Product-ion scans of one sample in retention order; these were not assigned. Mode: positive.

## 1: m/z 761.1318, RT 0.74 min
{352.0821, 999},{353.0850, 231},{168.0477, 146},{185.0416, 108},{354.0862, 76},{190.0294, 42}

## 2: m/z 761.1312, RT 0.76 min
{352.0837, 999},{353.0847, 205},{185.0428, 150},{168.0487, 89},{354.0870, 72},{190.0284, 58}

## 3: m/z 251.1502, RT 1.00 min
{105.0338, 999},{171.0927, 483},{213.1131, 379},{231.1225, 306},{214.1004, 80},{232.1274, 72},{126.0899, 68},{172.0919, 66},{172.0731, 53},{251.1465, 52},{110.0711, 48}

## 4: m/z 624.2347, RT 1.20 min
{622.0295, 999},{323.1103, 233},{540.0066, 94}

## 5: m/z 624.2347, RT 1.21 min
{622.0291, 999},{323.1100, 194},{540.0050, 103}

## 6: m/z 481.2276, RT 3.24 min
{149.0955, 999},{167.1057, 205},{293.1380, 165},{311.1498, 165},{177.0529, 164},{329.1598, 113},{121.1018, 101},{150.0996, 94},{147.0423, 76},{145.0287, 50},{127.0383, 44},{168.1118, 41}

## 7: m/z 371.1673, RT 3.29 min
{259.0781, 999},{371.1665, 314},{133.0991, 134},{260.0828, 86},{173.1331, 57},{191.1417, 48},{207.0654, 45}

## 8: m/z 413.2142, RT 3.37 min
{411.1969, 999},{147.0426, 343},{164.0649, 278},{127.0374, 214},{251.1251, 200},{182.0774, 171}

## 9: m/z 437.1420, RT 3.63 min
{437.1422, 999},{163.0391, 355},{164.0422, 76},{145.0302, 54},{181.0486, 40},{273.0752, 35},{134.0605, 31},{93.0678, 28},{393.1539, 25},{99.0450, 22},{117.0333, 21},{169.1242, 21},{85.0282, 19}

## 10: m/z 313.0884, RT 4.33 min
{156.0763, 999},{156.0108, 381},{108.0442, 332},{311.0809, 253},{92.0492, 157},{245.1038, 153},{154.0611, 110},{155.0685, 92},{218.0210, 83},{157.0796, 74},{173.0573, 64},{230.0795, 50},{127.0493, 42}

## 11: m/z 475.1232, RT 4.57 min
{204.0649, 999},{147.0434, 345},{163.0379, 234},{177.0538, 231},{149.0966, 152},{136.0737, 120},{172.0387, 119},{339.1306, 115},{205.0659, 110},{472.2235, 101},{175.1452, 99},{148.0730, 75},{145.0244, 74},{91.0553, 69},{145.0482, 69},{287.0547, 68},{234.9903, 66},{293.0824, 62}

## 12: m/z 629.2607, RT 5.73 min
{489.1884, 999},{490.1943, 472},{457.1584, 346},{456.1548, 309},{458.1656, 292},{444.1909, 223},{488.1787, 220},{629.2609, 175},{445.1961, 147},{430.1771, 128},{429.1647, 90},{309.1240, 88},{416.1585, 87},{491.2007, 74},{474.1702, 64},{323.1398, 54},{384.1341, 53},{431.1723, 49}

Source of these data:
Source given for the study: food metagenome
MS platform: maXis
Study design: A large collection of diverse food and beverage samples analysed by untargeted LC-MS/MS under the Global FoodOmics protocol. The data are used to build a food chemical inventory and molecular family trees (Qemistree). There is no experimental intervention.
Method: dilution 1x
Material: Garden mint (chocolate)
Title: GFOP - subsets - Qemistree
MassIVE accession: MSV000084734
